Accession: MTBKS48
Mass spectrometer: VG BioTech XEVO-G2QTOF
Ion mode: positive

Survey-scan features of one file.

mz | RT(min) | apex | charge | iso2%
426.897 | 0.73 | 4.1e2 | - | -
410.917 | 0.73 | 4.0e2 | - | -
218.949 | 0.73 | 3.9e2 | - | -
654.856 | 0.73 | 3.6e2 | - | -
398.902 | 0.73 | 3.5e2 | - | -
656.860 | 0.73 | 3.5e2 | - | -
640.883 | 0.73 | 7.1e2 | 1 | -
88.991 | 0.73 | 3.9e2 | - | -
214.918 | 0.73 | 6.0e2 | - | -
115.987 | 0.73 | 5.2e2 | - | -
226.989 | 0.73 | 3.4e2 | - | -
242.914 | 0.73 | 7.0e2 | - | -
116.986 | 0.73 | 6.3e2 | - | -
312.923 | 0.73 | 5.6e2 | - | -
426.904 | 0.73 | 4.8e2 | - | -
240.917 | 0.74 | 8.6e2 | - | -
288.957 | 0.74 | 5.5e2 | - | -
203.970 | 0.74 | 5.7e2 | - | -
239.967 | 0.74 | 5.1e2 | - | -
383.922 | 0.74 | 3.5e2 | - | -
328.897 | 0.74 | 3.5e2 | - | -
242.917 | 0.74 | 5.0e2 | - | -
151.950 | 0.74 | 4.2e2 | - | -
412.928 | 0.74 | 5.4e2 | - | -
384.922 | 0.74 | 3.7e2 | - | -
107.000 | 0.74 | 3.7e2 | - | -
68.985 | 0.74 | 3.5e2 | - | -
232.929 | 0.75 | 3.7e2 | - | -
639.887 | 0.75 | 4.0e2 | - | -
286.956 | 0.75 | 3.8e2 | - | -
268.945 | 0.75 | 5.9e2 | - | -
147.113 | 0.76 | 5.8e2 | - | -
269.048 | 0.76 | 5.3e2 | - | -
70.065 | 0.76 | 4.5e2 | - | -
134.002 | 0.76 | 4.1e2 | - | -
132.129 | 0.76 | 3.6e2 | - | -
369.164 | 0.76 | 3.6e2 | - | -
323.157 | 0.76 | 3.5e2 | - | -
383.030 | 0.76 | 3.4e2 | - | -
323.165 | 0.76 | 6.2e2 | - | -
184.047 | 0.76 | 4.6e2 | - | -
224.989 | 0.76 | 5.3e2 | - | -
147.115 | 0.76 | 6.8e2 | - | -
350.888 | 0.76 | 4.3e2 | - | -
436.967 | 0.77 | 4.6e2 | - | -
353.009 | 0.77 | 3.5e2 | - | -
422.923 | 0.77 | 3.8e2 | - | -
239.027 | 0.77 | 9.6e2 | - | -
324.991 | 0.77 | 4.9e2 | - | -
420.974 | 0.77 | 3.6e2 | - | -
408.939 | 0.77 | 7.7e2 | - | -
322.984 | 0.77 | 7.6e2 | 1 | 32
574.878 | 0.77 | 5.1e2 | - | -
378.933 | 0.77 | 4.8e2 | - | -
338.840 | 0.77 | 3.9e2 | - | -
490.786 | 0.78 | 5.6e2 | - | -
493.041 | 0.78 | 4.7e2 | - | -
239.030 | 0.78 | 8.2e2 | - | -
422.930 | 0.78 | 4.2e2 | - | -
404.830 | 0.78 | 7.8e2 | - | -
490.915 | 0.78 | 4.1e2 | - | -
406.825 | 0.78 | 4.0e2 | - | -
146.164 | 0.78 | 5.7e2 | - | -
546.723 | 0.78 | 4.7e2 | - | -
572.755 | 0.78 | 4.7e2 | - | -
210.017 | 0.78 | 3.8e2 | - | -
572.743 | 0.78 | 4.0e2 | - | -
490.790 | 0.79 | 7.1e2 | - | -
878.588 | 0.79 | 3.4e2 | - | -
544.870 | 0.79 | 4.6e2 | - | -
360.960 | 0.79 | 3.4e2 | - | -
460.894 | 0.79 | 5.8e2 | - | -
376.812 | 0.79 | 5.1e2 | - | -
544.861 | 0.79 | 8.6e2 | - | -
291.848 | 0.79 | 7.8e2 | - | -
291.858 | 0.79 | 4.1e2 | - | -
211.009 | 0.79 | 9.8e2 | - | -
630.816 | 0.79 | 8.7e2 | 1 | -
390.947 | 0.79 | 5.2e2 | - | -
210.011 | 0.79 | 4.6e2 | - | -
164.072 | 0.80 | 3.9e2 | - | -
1134.447 | 0.80 | 3.4e2 | - | -
321.865 | 0.80 | 6.2e2 | - | -
1048.486 | 0.80 | 4.1e2 | - | -
712.653 | 0.80 | 8.1e2 | - | -
377.936 | 0.80 | 3.4e2 | - | -
878.587 | 0.80 | 9.7e2 | - | -
1048.508 | 0.80 | 7.6e2 | 1 | -
546.858 | 0.80 | 5.4e2 | - | -
1300.378 | 0.80 | 3.9e2 | - | -
714.657 | 0.80 | 3.5e2 | - | -
236.910 | 0.80 | 6.4e2 | - | -
543.726 | 0.80 | 5.1e2 | - | -
964.535 | 0.80 | 9.7e2 | 1 | -
190.913 | 0.80 | 6.1e2 | - | -
1046.498 | 0.80 | 6.0e2 | - | -
358.834 | 0.80 | 5.9e2 | - | -
460.886 | 0.80 | 5.4e2 | - | -
864.591 | 0.80 | 3.9e2 | - | -
796.617 | 0.81 | 1.0e3 | - | -
526.759 | 0.81 | 9.8e2 | - | -
962.542 | 0.81 | 9.3e2 | - | -
798.621 | 0.81 | 4.0e2 | - | -
1046.518 | 0.81 | 6.8e2 | - | -
1132.466 | 0.81 | 4.7e2 | - | -
444.789 | 0.81 | 3.7e2 | - | -
1384.337 | 0.81 | 4.0e2 | 1 | 49
210.885 | 0.81 | 7.1e2 | - | -
1132.444 | 0.81 | 6.8e2 | - | -
1048.499 | 0.81 | 5.6e2 | - | -
628.705 | 0.81 | 5.2e2 | - | -
390.940 | 0.81 | 3.8e2 | - | -
878.567 | 0.81 | 7.4e2 | - | -
1046.480 | 0.81 | 4.6e2 | 1 | -
882.572 | 0.82 | 3.7e2 | - | -
543.744 | 0.82 | 6.3e2 | - | -
548.692 | 0.82 | 4.1e2 | - | -
233.990 | 0.82 | 3.4e2 | - | -
130.086 | 0.82 | 7.1e2 | - | -
433.846 | 0.82 | 6.3e2 | - | -
418.738 | 0.82 | 5.8e2 | - | -
504.909 | 0.82 | 3.9e2 | - | -
462.859 | 0.82 | 4.3e2 | - | -
546.818 | 0.82 | 3.9e2 | - | -
544.810 | 0.82 | 7.1e2 | - | -
112.898 | 0.82 | 5.7e2 | - | -
296.820 | 0.82 | 4.7e2 | - | -
588.875 | 0.82 | 4.4e2 | - | -
235.054 | 0.82 | 3.7e2 | - | -
670.843 | 0.83 | 9.9e2 | 1 | 65
418.727 | 0.83 | 7.8e2 | - | -
548.698 | 0.83 | 6.8e2 | - | -
420.733 | 0.83 | 5.7e2 | - | -
603.768 | 0.83 | 5.5e2 | - | -
296.806 | 0.83 | 5.2e2 | - | -
315.953 | 0.83 | 5.1e2 | - | -
267.922 | 0.83 | 5.1e2 | - | -
632.651 | 0.83 | 4.2e2 | - | -
182.966 | 0.83 | 3.7e2 | - | -
519.800 | 0.83 | 3.7e2 | - | -
754.570 | 0.83 | 3.5e2 | - | -
628.781 | 0.83 | 6.5e2 | - | -
382.769 | 0.83 | 4.7e2 | - | -
502.903 | 0.83 | 4.4e2 | - | -
502.921 | 0.83 | 9.6e2 | - | -
460.860 | 0.83 | 6.2e2 | - | -
378.891 | 0.83 | 5.3e2 | - | -
255.899 | 0.83 | 4.6e2 | - | -
477.985 | 0.83 | 3.4e2 | - | -
408.923 | 0.83 | 5.9e2 | - | -
474.876 | 0.83 | 5.2e2 | - | -
254.028 | 0.83 | 3.5e2 | - | -
296.813 | 0.83 | 7.3e2 | - | -
196.857 | 0.83 | 6.6e2 | - | -
284.812 | 0.83 | 4.8e2 | - | -
351.877 | 0.83 | 4.4e2 | - | -
558.826 | 0.83 | 4.3e2 | - | -
366.869 | 0.83 | 4.1e2 | - | -
308.948 | 0.84 | 7.8e2 | - | -
331.872 | 0.84 | 5.0e2 | - | -
259.982 | 0.84 | 4.0e2 | - | -
324.963 | 0.84 | 7.5e2 | - | -
382.882 | 0.84 | 6.6e2 | - | -
394.028 | 0.84 | 5.5e2 | - | -
519.016 | 0.84 | 5.0e2 | - | -
284.904 | 0.84 | 4.6e2 | - | -
219.027 | 0.84 | 4.6e2 | - | -
449.948 | 0.84 | 4.3e2 | - | -
490.973 | 0.84 | 6.0e2 | - | -
308.955 | 0.84 | 3.9e2 | - | -
270.787 | 0.84 | 3.9e2 | - | -
382.863 | 0.84 | 7.3e2 | - | -
282.902 | 0.84 | 6.3e2 | - | -
321.844 | 0.84 | 5.0e2 | - | -
367.982 | 0.84 | 4.2e2 | - | -
291.979 | 0.84 | 4.1e2 | - | -
296.921 | 0.84 | 9.3e2 | - | -
195.063 | 0.84 | 5.8e2 | - | -
249.912 | 0.84 | 4.3e2 | - | -
456.806 | 0.84 | 3.5e2 | - | -
378.982 | 0.84 | 8.6e2 | - | -
286.784 | 0.84 | 5.3e2 | - | -
456.786 | 0.84 | 4.2e2 | - | -
472.801 | 0.84 | 3.9e2 | - | -
480.940 | 0.85 | 8.7e2 | - | -
396.876 | 0.85 | 7.1e2 | - | -
336.952 | 0.85 | 5.8e2 | - | -
466.939 | 0.85 | 5.0e2 | - | -
482.942 | 0.85 | 4.6e2 | - | -
398.869 | 0.85 | 3.5e2 | - | -
112.088 | 0.85 | 3.5e2 | - | -
480.948 | 0.85 | 9.9e2 | - | -
236.991 | 0.85 | 6.7e2 | - | -
372.850 | 0.85 | 5.0e2 | - | -
399.873 | 0.85 | 3.7e2 | - | -
349.008 | 0.85 | 8.1e2 | - | -
110.071 | 0.85 | 4.5e2 | - | -
101.071 | 0.85 | 3.9e2 | - | -
309.925 | 0.85 | 3.8e2 | - | -
70.064 | 0.85 | 3.5e2 | - | -
336.948 | 0.86 | 8.7e2 | - | -
176.893 | 0.86 | 5.5e2 | - | -
397.870 | 0.86 | 5.2e2 | - | -
494.851 | 0.86 | 3.4e2 | - | -
171.017 | 0.86 | 5.5e2 | - | -
358.919 | 0.86 | 4.4e2 | - | -
449.740 | 0.86 | 4.2e2 | - | -
116.035 | 0.86 | 4.2e2 | - | -
348.865 | 0.86 | 3.8e2 | - | -
314.025 | 0.86 | 3.4e2 | - | -
360.937 | 0.86 | 3.4e2 | - | -
414.756 | 0.86 | 8.7e2 | - | -
325.939 | 0.86 | 7.6e2 | - | -
168.007 | 0.86 | 6.3e2 | - | -
298.994 | 0.86 | 5.5e2 | - | -
314.798 | 0.86 | 4.2e2 | - | -
209.954 | 0.86 | 3.9e2 | - | -
286.145 | 0.86 | 3.6e2 | - | -
376.792 | 0.86 | 3.4e2 | - | -
515.708 | 0.86 | 6.9e2 | - | -
207.014 | 0.86 | 5.4e2 | - | -
351.983 | 0.86 | 5.3e2 | - | -
102.055 | 0.86 | 5.3e2 | - | -
348.780 | 0.86 | 4.9e2 | - | -
426.887 | 0.86 | 3.4e2 | - | -
410.978 | 0.86 | 3.4e2 | - | -
424.893 | 0.86 | 7.4e2 | - | -
331.103 | 0.87 | 5.7e2 | - | -
275.850 | 0.87 | 9.4e2 | - | -
176.895 | 0.87 | 5.5e2 | - | -
416.757 | 0.87 | 4.6e2 | - | -
376.803 | 0.87 | 4.0e2 | - | -
341.819 | 0.87 | 6.1e2 | - | -
242.863 | 0.87 | 3.5e2 | - | -
236.996 | 0.88 | 3.7e2 | - | -
324.969 | 0.88 | 3.4e2 | - | -
322.964 | 0.88 | 5.2e2 | - | -
219.026 | 0.88 | 5.1e2 | - | -
98.985 | 0.88 | 6.4e2 | - | -
223.969 | 0.88 | 4.7e2 | - | -
134.043 | 0.88 | 3.6e2 | - | -
187.034 | 0.88 | 4.6e2 | - | -
203.054 | 0.88 | 3.3e2 | - | -
189.134 | 0.89 | 8.1e2 | - | -
223.976 | 0.89 | 5.9e2 | - | -
382.080 | 0.89 | 3.4e2 | - | -
120.065 | 0.89 | 6.2e2 | - | -
252.974 | 0.89 | 5.5e2 | - | -
188.176 | 0.89 | 4.3e2 | - | -
224.989 | 0.89 | 5.8e2 | - | -
214.846 | 0.90 | 4.4e2 | - | -
116.074 | 0.90 | 3.8e2 | - | -
285.014 | 0.90 | 6.8e2 | - | -
247.061 | 0.90 | 5.6e2 | - | -
102.056 | 0.90 | 4.3e2 | - | -
291.132 | 0.90 | 3.8e2 | - | -
252.017 | 0.90 | 6.0e2 | - | -
298.995 | 0.90 | 5.2e2 | - | -
134.046 | 0.90 | 4.3e2 | - | -
85.030 | 0.90 | 3.9e2 | - | -
173.021 | 0.90 | 6.5e2 | - | -
189.135 | 0.91 | 6.5e2 | - | -
247.058 | 0.91 | 5.5e2 | - | -
113.073 | 0.91 | 4.1e2 | - | -
379.064 | 0.91 | 8.4e2 | - | -
158.090 | 0.91 | 5.1e2 | - | -
322.972 | 0.91 | 8.7e2 | - | -
145.051 | 0.91 | 7.2e2 | - | -
240.867 | 0.91 | 4.2e2 | - | -
189.132 | 0.92 | 6.3e2 | - | -
158.081 | 0.92 | 4.1e2 | - | -
115.087 | 0.92 | 9.2e2 | - | -
266.111 | 0.92 | 7.1e2 | - | -
409.907 | 0.92 | 3.4e2 | - | -
372.932 | 0.92 | 8.4e2 | - | -
407.910 | 0.92 | 6.5e2 | - | -
176.125 | 0.92 | 4.1e2 | - | -
123.079 | 0.92 | 8.7e2 | - | -
283.131 | 0.92 | 6.8e2 | - | -
267.132 | 0.92 | 5.4e2 | - | -
506.993 | 0.92 | 4.3e2 | - | -
895.106 | 0.93 | 5.2e2 | - | -
218.048 | 0.93 | 5.1e2 | - | -
700.059 | 0.93 | 3.9e2 | - | -
702.036 | 0.93 | 3.6e2 | - | -
283.123 | 0.93 | 4.3e2 | - | -
455.118 | 0.93 | 8.8e2 | - | -
371.171 | 0.93 | 8.1e2 | - | -
267.122 | 0.93 | 7.2e2 | - | -
1052.203 | 0.93 | 4.6e2 | - | -
101.073 | 0.93 | 3.9e2 | - | -
859.137 | 0.93 | 3.3e2 | - | -
205.082 | 0.94 | 7.7e2 | - | -
237.022 | 0.94 | 5.0e2 | - | -
329.126 | 0.94 | 3.5e2 | - | -
1015.263 | 0.94 | 4.8e2 | - | -
267.134 | 0.94 | 3.4e2 | - | -
927.309 | 0.94 | 6.1e2 | - | -
781.241 | 0.94 | 8.1e2 | - | -
733.243 | 0.94 | 7.8e2 | 1 | -
136.079 | 0.94 | 5.9e2 | - | -
976.300 | 0.94 | 4.2e2 | - | -
718.233 | 0.94 | 4.2e2 | - | -
781.231 | 0.94 | 8.0e2 | - | -
386.162 | 0.94 | 7.0e2 | - | -
928.292 | 0.94 | 6.8e2 | 1 | -
445.038 | 0.94 | 4.0e2 | - | -
281.106 | 0.94 | 3.8e2 | - | -
701.243 | 0.94 | 3.4e2 | - | -
152.039 | 0.95 | 3.4e2 | - | -
266.111 | 0.95 | 8.4e2 | - | -
143.081 | 0.95 | 6.0e2 | - | -
314.130 | 0.95 | 5.1e2 | - | -
395.120 | 0.95 | 4.3e2 | - | -
315.123 | 0.95 | 5.1e2 | - | -
143.083 | 0.95 | 4.6e2 | - | -
84.046 | 0.95 | 4.4e2 | - | -
161.092 | 0.95 | 4.1e2 | - | -
394.118 | 0.95 | 7.8e2 | - | -
738.187 | 0.95 | 5.1e2 | - | -
235.096 | 0.96 | 5.1e2 | - | -
828.162 | 0.96 | 3.4e2 | - | -
497.193 | 0.96 | 3.5e2 | - | -
455.125 | 0.96 | 3.6e2 | - | -
584.119 | 0.96 | 5.3e2 | - | -
602.175 | 0.96 | 3.9e2 | - | -
109.029 | 0.96 | 3.6e2 | - | -
621.245 | 0.96 | 3.4e2 | - | -
576.134 | 0.96 | 7.3e2 | - | -
554.156 | 0.96 | 5.8e2 | - | -
131.034 | 0.96 | 4.6e2 | - | -
439.152 | 0.96 | 3.4e2 | - | -
664.120 | 0.97 | 7.0e2 | - | -
459.144 | 0.97 | 6.6e2 | - | -
504.170 | 0.97 | 5.5e2 | - | -
576.148 | 0.97 | 5.2e2 | - | -
330.118 | 0.97 | 4.5e2 | - | -
668.183 | 0.97 | 8.7e2 | - | -
585.120 | 0.97 | 4.3e2 | - | -
162.076 | 0.97 | 3.4e2 | - | -
114.092 | 0.97 | 3.3e2 | - | -
235.092 | 0.97 | 7.0e2 | - | -
539.144 | 0.97 | 6.8e2 | - | -
539.102 | 0.97 | 5.6e2 | - | -
345.087 | 0.97 | 5.5e2 | - | -
459.197 | 0.97 | 5.4e2 | - | -
265.107 | 0.97 | 5.0e2 | - | -
129.063 | 0.97 | 4.5e2 | - | -
328.131 | 0.97 | 9.6e2 | - | -
118.033 | 0.97 | 8.0e2 | - | -
438.067 | 0.97 | 7.2e2 | - | -
459.149 | 0.97 | 6.7e2 | - | -
391.071 | 0.97 | 4.3e2 | - | -
612.161 | 0.97 | 4.3e2 | 1 | -
69.035 | 0.97 | 4.0e2 | - | -
441.104 | 0.97 | 3.8e2 | - | -
314.125 | 0.97 | 3.4e2 | - | -
124.041 | 0.98 | 5.3e2 | - | -
391.065 | 0.98 | 5.3e2 | - | -
409.105 | 0.98 | 5.0e2 | - | -
478.009 | 0.98 | 5.9e2 | - | -
382.040 | 0.98 | 5.8e2 | - | -
474.174 | 0.98 | 5.7e2 | - | -
591.109 | 0.98 | 4.0e2 | - | -
455.116 | 0.98 | 3.3e2 | - | -
87.028 | 0.98 | 4.9e2 | - | -
163.060 | 0.98 | 9.5e2 | - | -
397.058 | 0.98 | 7.9e2 | - | -
372.112 | 0.98 | 7.8e2 | 1 | -
97.029 | 0.98 | 7.1e2 | - | -
423.110 | 0.98 | 7.1e2 | - | -
129.039 | 0.98 | 6.7e2 | - | -
276.002 | 0.98 | 4.7e2 | - | -
279.046 | 0.98 | 4.7e2 | - | -
687.038 | 0.98 | 3.9e2 | - | -
136.063 | 0.98 | 3.7e2 | - | -
122.073 | 0.98 | 5.4e2 | - | -
398.054 | 0.99 | 8.7e2 | - | -
482.108 | 0.99 | 6.7e2 | - | -
217.084 | 0.99 | 4.6e2 | - | -
235.018 | 0.99 | 3.7e2 | - | -
115.039 | 0.99 | 5.5e2 | - | -
168.065 | 0.99 | 4.2e2 | - | -
167.092 | 0.99 | 4.0e2 | - | -
325.078 | 0.99 | 9.6e2 | - | -
175.121 | 0.99 | 5.2e2 | - | -
129.035 | 0.99 | 5.1e2 | - | -
235.024 | 0.99 | 5.0e2 | - | -
258.117 | 0.99 | 4.9e2 | - | -
342.129 | 0.99 | 4.1e2 | - | -
289.089 | 0.99 | 3.8e2 | - | -
478.018 | 0.99 | 3.4e2 | - | -
271.080 | 0.99 | 3.3e2 | - | -
118.032 | 0.99 | 9.7e2 | 1 | -
276.007 | 0.99 | 4.3e2 | - | -
344.129 | 0.99 | 4.2e2 | 1 | -
591.091 | 0.99 | 3.8e2 | - | -
174.041 | 0.99 | 3.6e2 | - | -
150.056 | 0.99 | 3.4e2 | - | -
130.033 | 0.99 | 7.8e2 | - | -
